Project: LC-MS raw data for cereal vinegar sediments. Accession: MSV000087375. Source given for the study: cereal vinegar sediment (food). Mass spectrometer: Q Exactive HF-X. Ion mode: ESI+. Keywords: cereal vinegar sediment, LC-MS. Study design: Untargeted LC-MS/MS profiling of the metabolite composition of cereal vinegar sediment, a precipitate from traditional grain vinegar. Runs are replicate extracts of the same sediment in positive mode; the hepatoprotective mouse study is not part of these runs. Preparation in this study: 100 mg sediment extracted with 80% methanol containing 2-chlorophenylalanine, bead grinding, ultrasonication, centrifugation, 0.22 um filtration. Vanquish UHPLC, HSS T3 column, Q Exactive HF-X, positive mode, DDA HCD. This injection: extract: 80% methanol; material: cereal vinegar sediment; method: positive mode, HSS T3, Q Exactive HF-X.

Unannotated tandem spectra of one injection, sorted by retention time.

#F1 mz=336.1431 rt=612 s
70.066: 2
174.092: 7
220.098: 3
227.119: 10
247.145: 2
266.106: 19
278.120: 2
279.114: 100
290.141: 3
293.130: 11
294.138: 28
305.081: 2
319.147: 4
322.132: 6

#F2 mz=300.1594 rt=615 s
86.097: 6
131.050: 7
152.107: 11
180.139: 12
241.085: 9
254.081: 6
254.140: 5
255.114: 99
257.130: 24
269.082: 6
272.129: 8
282.077: 10
282.114: 8
300.161: 100

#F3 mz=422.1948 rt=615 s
70.066: 100
72.082: 36
81.034: 70
86.097: 89
116.072: 36
120.081: 37
215.118: 61
216.103: 64
220.781: 74
306.132: 57
325.169: 79
376.130: 37
390.202: 79
404.106: 43

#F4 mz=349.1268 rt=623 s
70.066: 6
72.082: 5
81.034: 4
86.097: 4
95.014: 5
120.081: 4
164.071: 4
177.056: 6
190.087: 10
303.137: 7
303.172: 10
309.054: 4
321.124: 7
349.125: 100

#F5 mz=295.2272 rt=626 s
120.081: 100
121.085: 4
130.066: 2
222.128: 12
250.123: 2
267.150: 13

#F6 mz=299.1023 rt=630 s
72.082: 7
81.034: 7
86.097: 8
95.014: 13
121.065: 18
154.087: 7
178.087: 8
203.082: 10
225.103: 25
239.072: 6
253.098: 74
271.099: 6
281.093: 83
299.102: 100

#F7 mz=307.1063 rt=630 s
69.071: 3
81.071: 3
93.070: 3
95.050: 2
95.086: 3
109.102: 2
121.102: 3
123.117: 2
247.088: 100
248.091: 5
307.108: 23

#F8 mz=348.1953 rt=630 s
72.081: 5
81.034: 8
105.070: 4
121.028: 4
151.077: 4
154.087: 6
191.070: 6
230.119: 5
260.126: 4
284.128: 4
292.134: 5
302.140: 5
330.132: 10
348.197: 100

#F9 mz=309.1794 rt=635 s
86.097: 2
154.050: 6
177.055: 6
196.096: 3
199.108: 5
263.082: 82
264.086: 9
281.093: 100
282.096: 9
291.077: 9

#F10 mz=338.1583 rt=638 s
86.097: 4
177.092: 8
179.119: 100
189.103: 5
207.114: 18
221.136: 3
292.094: 2
292.123: 3
292.158: 4
296.128: 4
310.111: 3
320.092: 5
320.261: 3
321.125: 2

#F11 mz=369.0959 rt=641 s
69.071: 52
72.081: 55
86.097: 55
135.117: 60
138.055: 64
142.051: 100
147.117: 66
161.133: 59
194.119: 73
207.067: 98
221.873: 52
267.067: 100
309.077: 55
351.087: 66

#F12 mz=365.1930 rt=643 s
81.034: 10
92.049: 6
105.070: 5
203.052: 8
220.133: 7
248.130: 5
252.123: 6
281.081: 5
319.106: 8
320.093: 6
323.093: 6
347.195: 13
348.085: 7
365.195: 100

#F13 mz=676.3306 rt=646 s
70.066: 13
145.012: 5
184.073: 8
200.245: 5
382.175: 12
432.215: 6
463.678: 6
471.238: 6
523.247: 7
529.263: 66
676.338: 100

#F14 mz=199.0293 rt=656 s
78.998: 4
106.993: 81
116.978: 3
125.003: 50
125.071: 4
130.008: 4
139.087: 3
151.087: 6
153.103: 8
154.086: 9
158.003: 100
163.087: 6
176.014: 18
181.098: 12

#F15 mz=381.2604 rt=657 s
72.081: 4
84.081: 6
86.097: 12
135.044: 4
149.060: 4
216.065: 4
221.162: 4
222.112: 5
222.150: 4
268.116: 7
344.758: 4
363.095: 7
364.121: 5
381.264: 100

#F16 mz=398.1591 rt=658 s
70.066: 86
72.081: 41
81.034: 39
86.097: 64
137.060: 44
143.965: 42
170.097: 51
177.055: 50
184.111: 78
239.102: 100
306.148: 55
352.121: 70
380.110: 66
393.215: 42

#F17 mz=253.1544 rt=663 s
81.034: 21
88.076: 17
94.066: 13
104.993: 17
140.034: 18
165.104: 13
168.102: 69
188.071: 21
193.099: 16
194.081: 13
207.150: 22
225.092: 19
236.129: 36
253.154: 100

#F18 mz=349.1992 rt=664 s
69.071: 6
99.045: 7
112.058: 6
149.097: 7
262.108: 7
281.135: 6
295.227: 9
303.135: 6
303.169: 7
303.206: 7
306.157: 6
313.179: 6
331.194: 6
349.204: 100

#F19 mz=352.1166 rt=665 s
60.045: 39
81.034: 43
86.097: 30
177.055: 32
177.128: 53
180.139: 38
222.752: 28
275.200: 59
288.161: 44
292.225: 30
306.076: 46
321.075: 39
334.108: 35
352.117: 100

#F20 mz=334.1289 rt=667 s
86.097: 4
187.063: 21
188.071: 10
219.090: 5
220.097: 15
232.098: 20
234.047: 5
246.113: 6
252.056: 5
272.259: 6
274.109: 11
288.125: 5
288.160: 100
306.116: 4

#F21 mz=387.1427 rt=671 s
137.061: 3
167.072: 4
191.033: 2
213.053: 13
228.106: 2
256.100: 2
285.125: 12
299.143: 3
300.101: 3
309.081: 2
341.146: 2
341.187: 100
342.193: 2
343.203: 20

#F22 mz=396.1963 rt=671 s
59.044: 3
70.066: 9
86.097: 6
94.055: 3
105.070: 11
137.060: 11
180.138: 5
187.973: 3
258.113: 7
350.098: 6
378.097: 10
396.194: 100

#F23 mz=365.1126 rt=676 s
70.066: 4
121.065: 3
122.892: 4
142.062: 3
143.038: 3
165.019: 3
183.081: 6
211.076: 11
294.105: 4
333.183: 5
347.097: 4
347.142: 8
347.196: 9
365.113: 100

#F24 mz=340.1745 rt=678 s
154.087: 8
166.051: 6
187.087: 100
188.090: 4
211.075: 4
229.061: 4
237.035: 5
256.071: 3
257.056: 15
267.170: 5
294.114: 9
299.051: 11
317.059: 5
322.276: 7

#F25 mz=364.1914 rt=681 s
70.066: 7
81.034: 6
183.080: 7
211.075: 10
218.118: 5
250.123: 8
261.159: 5
282.137: 5
300.152: 5
308.095: 5
319.071: 5
336.125: 8
346.107: 7
364.193: 100

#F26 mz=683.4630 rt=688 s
60.045: 4
72.958: 3
213.097: 5
221.902: 3
235.120: 4
253.129: 16
264.270: 2
271.141: 5
317.197: 7
335.208: 29
353.145: 3
353.222: 100
371.229: 28
394.247: 3

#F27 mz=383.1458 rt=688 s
72.082: 3
208.170: 4
257.097: 6
304.094: 26
305.100: 6
319.119: 8
337.196: 3
347.112: 35
348.290: 5
351.086: 18
355.204: 7
365.122: 100
365.189: 6
365.317: 5

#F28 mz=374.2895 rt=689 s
81.034: 4
86.097: 6
121.065: 4
230.117: 3
242.154: 42
306.137: 5
328.165: 6
333.175: 100
334.178: 6
351.185: 75
352.187: 5
356.088: 4
356.152: 5
369.196: 6

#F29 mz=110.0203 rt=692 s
56.966: 2
68.994: 3
78.000: 95
79.000: 3
79.019: 3
82.066: 12
87.005: 100
88.005: 13
88.024: 2
96.010: 3

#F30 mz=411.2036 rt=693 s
227.082: 12
252.099: 4
269.106: 6
270.111: 11
294.161: 56
333.225: 4
334.178: 13
337.194: 4
351.215: 8
352.190: 15
369.197: 14
370.146: 5
370.199: 100
388.211: 22

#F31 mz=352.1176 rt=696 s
109.029: 2
193.134: 2
208.061: 2
221.129: 3
227.083: 4
237.067: 2
255.077: 9
306.078: 3
306.117: 2
306.150: 42
321.078: 1
324.125: 5
334.110: 3
352.119: 100

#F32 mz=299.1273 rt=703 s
57.071: 26
71.086: 26
81.070: 18
95.050: 53
95.086: 23
121.065: 29
211.112: 24
213.077: 20
227.071: 24
231.066: 15
239.107: 100
253.122: 19
257.083: 15
281.084: 21

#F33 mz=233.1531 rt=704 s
95.049: 19
121.102: 16
135.081: 31
149.133: 16
151.112: 18
173.133: 23
177.091: 36
180.026: 15
205.124: 21
215.115: 22
215.144: 30
216.102: 15
216.123: 25
233.156: 100

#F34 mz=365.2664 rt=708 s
81.034: 3
86.097: 2
93.071: 2
135.044: 2
149.136: 2
149.961: 2
280.074: 3
309.114: 3
319.146: 4
319.197: 2
323.092: 4
337.109: 2
348.128: 2
365.267: 100

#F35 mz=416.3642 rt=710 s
81.034: 8
150.068: 39
151.076: 100
152.083: 21
167.071: 15
177.092: 8
181.049: 9
191.071: 7
191.108: 48
222.189: 7
242.154: 10
268.061: 14
303.132: 17
416.366: 99

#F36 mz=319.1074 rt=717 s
81.071: 3
177.092: 8
191.070: 5
204.081: 4
217.106: 9
231.093: 28
245.108: 4
272.165: 6
273.103: 86
273.169: 100
274.105: 7
291.115: 12
301.100: 17
319.109: 59

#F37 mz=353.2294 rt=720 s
155.086: 31
188.080: 2
212.107: 2
213.109: 3
228.126: 3
279.157: 3
306.149: 6
307.153: 100
308.158: 4
353.230: 69

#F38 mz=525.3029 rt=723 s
60.045: 5
67.055: 4
81.071: 4
83.086: 5
86.097: 4
95.086: 6
229.156: 6
252.269: 5
270.280: 7
294.280: 5
312.292: 6
506.493: 7
507.500: 4
525.306: 100

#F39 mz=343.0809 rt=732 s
165.019: 7
183.029: 3
229.130: 3
240.233: 15
241.098: 11
255.114: 3
297.161: 100
297.225: 3
298.164: 3
299.176: 12

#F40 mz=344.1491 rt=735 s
223.000: 3
228.102: 13
240.234: 10
241.099: 5
241.237: 4
242.102: 7
256.097: 44
284.095: 5
284.129: 3
297.161: 6
298.108: 4
298.164: 100
300.179: 12
326.142: 5

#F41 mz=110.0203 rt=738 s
68.994: 3
78.000: 100
79.000: 3
82.066: 3
87.005: 72
88.005: 12

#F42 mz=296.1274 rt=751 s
71.086: 3
81.071: 3
111.081: 3
171.080: 3
183.092: 6
184.096: 5
187.075: 4
197.108: 98
200.107: 100
201.110: 3
211.124: 5
236.127: 3
278.139: 11
278.220: 6

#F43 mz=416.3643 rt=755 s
150.068: 30
151.076: 95
152.084: 15
164.084: 6
177.091: 4
191.107: 41
205.123: 3
373.312: 3
416.366: 100

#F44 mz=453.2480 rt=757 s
154.084: 5
187.037: 7
197.060: 7
221.022: 5
227.082: 21
272.165: 8
276.196: 9
290.212: 6
294.161: 100
294.201: 6
299.259: 6
308.222: 5
340.152: 40
393.227: 4

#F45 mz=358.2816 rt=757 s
81.070: 4
95.086: 4
121.101: 4
135.117: 3
256.117: 4
284.213: 4
286.228: 4
311.177: 7
312.179: 100
313.183: 4
314.195: 12
317.211: 4
330.217: 8
358.279: 9

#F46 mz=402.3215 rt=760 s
57.071: 3
70.066: 3
71.086: 3
86.097: 3
88.076: 18
99.044: 6
159.066: 52
210.091: 3
221.941: 2
270.280: 100
271.284: 4
315.108: 6
356.130: 6
402.326: 69

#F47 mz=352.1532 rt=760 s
81.071: 5
194.155: 6
264.138: 6
292.098: 6
293.107: 12
294.113: 13
306.114: 17
306.151: 31
310.144: 14
322.108: 7
324.132: 12
334.072: 7
334.108: 100
335.112: 9

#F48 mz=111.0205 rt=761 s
55.055: 2
56.966: 3
60.045: 3
78.000: 5
79.000: 37
79.997: 2
87.005: 5
88.005: 100
89.003: 6
97.010: 7
98.962: 2

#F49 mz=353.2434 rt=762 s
81.071: 4
95.086: 4
109.102: 4
126.055: 4
177.128: 7
194.154: 67
222.150: 4
281.101: 4
293.101: 6
307.117: 18
307.152: 4
335.111: 100
336.116: 9
353.243: 14

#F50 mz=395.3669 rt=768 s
83.011: 3
112.037: 2
123.079: 2
195.100: 60
196.103: 3
235.131: 22
256.170: 10
306.146: 3
317.209: 5
324.158: 11
335.220: 100
336.223: 8

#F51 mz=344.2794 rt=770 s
73.029: 36
101.060: 8
137.060: 8
169.065: 4
197.060: 5
226.253: 6
246.951: 6
270.280: 8
272.259: 9
285.146: 5
298.275: 57
321.228: 4
326.306: 5
344.279: 100

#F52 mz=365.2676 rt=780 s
69.071: 2
81.071: 2
95.086: 2
109.101: 2
277.217: 11
319.204: 3
324.158: 100
325.161: 9
365.266: 24

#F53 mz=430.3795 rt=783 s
57.071: 4
71.086: 3
163.112: 3
164.084: 52
165.092: 93
166.096: 11
177.092: 3
187.087: 4
191.107: 3
205.123: 16
206.127: 2
298.312: 3
309.259: 3
430.382: 100

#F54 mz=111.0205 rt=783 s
56.965: 2
78.000: 5
79.000: 42
79.997: 3
87.005: 5
88.005: 100
89.003: 9
91.006: 5
97.010: 10
100.011: 2

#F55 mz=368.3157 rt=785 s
57.071: 23
69.071: 17
81.071: 28
95.086: 29
109.102: 29
112.077: 20
114.092: 28
130.087: 52
135.117: 29
147.117: 47
149.133: 21
161.133: 39
350.305: 26
368.314: 100

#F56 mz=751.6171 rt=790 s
84.081: 3
123.117: 6
162.077: 4
184.074: 3
184.170: 28
202.108: 9
302.197: 13
311.296: 6
324.219: 3
368.353: 100
394.369: 6
611.497: 3
651.532: 9
751.624: 12

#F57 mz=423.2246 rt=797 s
154.084: 8
208.170: 2
242.155: 30
256.171: 5
270.150: 3
292.132: 13
306.149: 2
309.159: 3
310.142: 78
311.111: 2
324.158: 8
335.112: 2
336.121: 4
423.226: 100

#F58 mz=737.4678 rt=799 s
86.097: 8
184.074: 100
185.078: 24
186.079: 10
236.150: 27
299.789: 6
310.143: 8
337.233: 9
423.227: 72
456.370: 14
474.381: 38
475.382: 14
480.370: 11
498.380: 12

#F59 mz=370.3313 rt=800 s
81.071: 8
88.076: 6
95.086: 9
109.102: 6
112.076: 14
114.092: 24
126.092: 11
130.087: 43
147.117: 7
265.253: 6
322.310: 8
334.311: 6
352.322: 25
370.330: 100

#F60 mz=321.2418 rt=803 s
67.055: 38
69.071: 60
81.071: 100
83.086: 62
85.066: 40
95.086: 82
97.102: 66
107.086: 39
109.102: 88
111.081: 47
121.102: 68
123.117: 74
135.117: 45
149.133: 37

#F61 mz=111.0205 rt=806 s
69.995: 2
78.000: 4
79.000: 43
79.997: 3
87.005: 3
88.005: 100
89.003: 7
91.007: 3
93.003: 2
97.010: 11
100.012: 4

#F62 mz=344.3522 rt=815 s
57.071: 15
71.086: 8
74.061: 89
81.071: 7
88.076: 44
95.086: 10
106.087: 9
109.102: 10
134.082: 16
283.263: 10
298.311: 15
308.331: 7
326.342: 100
344.352: 94

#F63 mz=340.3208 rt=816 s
57.071: 3
84.081: 13
102.092: 78
255.113: 3
283.264: 100
284.267: 4
297.161: 6
340.320: 80

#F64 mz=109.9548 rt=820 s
77.999: 5
79.000: 34
79.997: 2
87.005: 5
88.005: 100
89.002: 5
91.006: 5
93.002: 3
97.010: 9
100.012: 5

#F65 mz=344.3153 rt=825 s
57.070: 6
71.086: 4
76.040: 3
83.086: 3
88.076: 17
89.060: 3
95.086: 3
134.082: 10
283.264: 3
298.311: 48
299.175: 4
317.091: 4
326.303: 4
344.315: 100

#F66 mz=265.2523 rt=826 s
57.071: 19
67.055: 21
69.071: 38
81.071: 39
83.086: 48
95.086: 50
97.102: 46
109.102: 34
111.117: 20
121.102: 32
135.117: 36
149.133: 22
247.243: 39
265.251: 100

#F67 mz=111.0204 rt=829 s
55.055: 2
77.999: 5
79.000: 39
79.997: 3
87.005: 4
88.005: 100
89.003: 7
91.007: 5
93.003: 2
97.010: 8
100.012: 4

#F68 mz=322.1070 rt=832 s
57.071: 17
69.071: 30
81.071: 25
83.086: 35
95.086: 31
97.102: 34
109.102: 21
111.117: 16
123.117: 13
135.117: 13
294.077: 14
299.063: 18
303.306: 15
322.108: 100
